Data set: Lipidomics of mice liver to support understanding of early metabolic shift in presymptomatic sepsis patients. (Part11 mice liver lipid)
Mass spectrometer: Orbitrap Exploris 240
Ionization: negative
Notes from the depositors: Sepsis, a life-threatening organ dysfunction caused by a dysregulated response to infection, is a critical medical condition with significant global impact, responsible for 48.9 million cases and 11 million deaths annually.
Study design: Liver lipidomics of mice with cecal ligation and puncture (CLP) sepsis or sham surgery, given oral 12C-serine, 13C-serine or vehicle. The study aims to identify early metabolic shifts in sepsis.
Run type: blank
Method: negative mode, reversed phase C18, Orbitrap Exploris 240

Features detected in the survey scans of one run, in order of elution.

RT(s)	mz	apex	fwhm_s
368	450.846	2.6e4	5
369	650.803	3.5e4	23
369	535.288	2.9e4	9
369	684.827	2.7e4	3
369	306.909	2.7e4	11
369	966.103	2.6e4	5
369	690.778	2.5e4	11
370	878.216	5.7e4	5
370	780.758	4.2e4	10
370	348.984	2.5e4	11
370	877.215	4.7e4	8
370	436.816	3.7e4	32
370	418.071	3.4e4	87
370	243.947	2.7e4	15
372	217.850	4.0e4	7
372	774.745	2.6e4	16
372	718.788	2.8e4	9
373	656.809	3.2e4	17
373	526.849	3.0e4	11
373	692.780	2.9e4	8
373	318.852	2.7e4	8
374	588.820	3.4e4	20
374	346.882	2.6e4	29
375	520.832	3.4e4	34
375	452.845	2.7e4	29
376	496.103	2.9e4	20
376	311.875	2.9e4	17
376	200.859	4.0e4	11
378	557.816	3.8e4	67
378	572.850	3.8e4	31
378	362.940	3.7e4	6
378	280.825	3.1e4	57
378	348.928	2.4e4	5
379	214.849	2.7e4	12
380	544.839	3.2e4	7
380	328.881	2.9e4	15
380	564.829	3.6e4	8
380	326.904	2.5e4	27
380	764.780	2.5e4	15
382	306.859	3.2e4	5
382	424.843	2.8e4	8
382	301.863	2.6e4	11
382	690.844	2.8e4	7
383	253.960	2.6e4	9
384	433.871	2.8e4	12
385	339.916	4.9e4	51
385	366.910	4.2e4	13
385	227.894	3.9e4	5
385	391.887	3.1e4	33
385	619.787	3.0e4	16
385	275.824	2.5e4	8
386	780.761	4.1e4	9
386	344.885	3.1e4	8
386	401.882	2.7e4	20
387	227.495	2.8e4	19
387	718.786	2.7e4	9
387	684.827	2.7e4	5
387	452.845	2.6e4	12
387	826.751	2.5e4	10
388	582.818	4.8e4	7
388	842.733	2.5e4	7
388	836.778	3.6e4	59
388	758.765	3.1e4	17
388	258.952	3.1e4	35
388	243.947	2.7e4	16
388	543.224	2.6e4	9
389	336.930	2.9e4	26
389	728.812	2.9e4	45
389	324.943	3.2e4	6
390	690.843	3.5e4	19
390	729.179	3.1e4	7
391	362.941	3.5e4	9
392	598.855	3.6e4	10
392	253.960	2.6e4	5
392	293.179	2.6e4	12
392	593.122	4.3e4	21
393	242.852	4.3e4	9
393	233.155	2.8e4	13
394	241.946	5.1e4	4
394	271.921	4.9e4	5
394	512.166	4.9e4	46
394	349.944	4.8e4	20
394	578.236	4.8e4	5
394	618.784	4.6e4	8
394	367.906	4.4e4	20
394	246.965	4.3e4	21
394	418.072	4.3e4	63
394	361.889	4.2e4	26
394	429.877	4.1e4	7
394	565.258	4.0e4	5
394	217.850	3.2e4	22
394	568.832	3.2e4	15
394	503.140	3.0e4	23
394	324.882	2.8e4	10
394	501.859	2.8e4	5
394	446.103	2.6e4	13
394	473.852	2.6e4	8
394	739.540	4.7e4	7
394	535.289	3.2e4	17
395	870.503	4.1e4	7
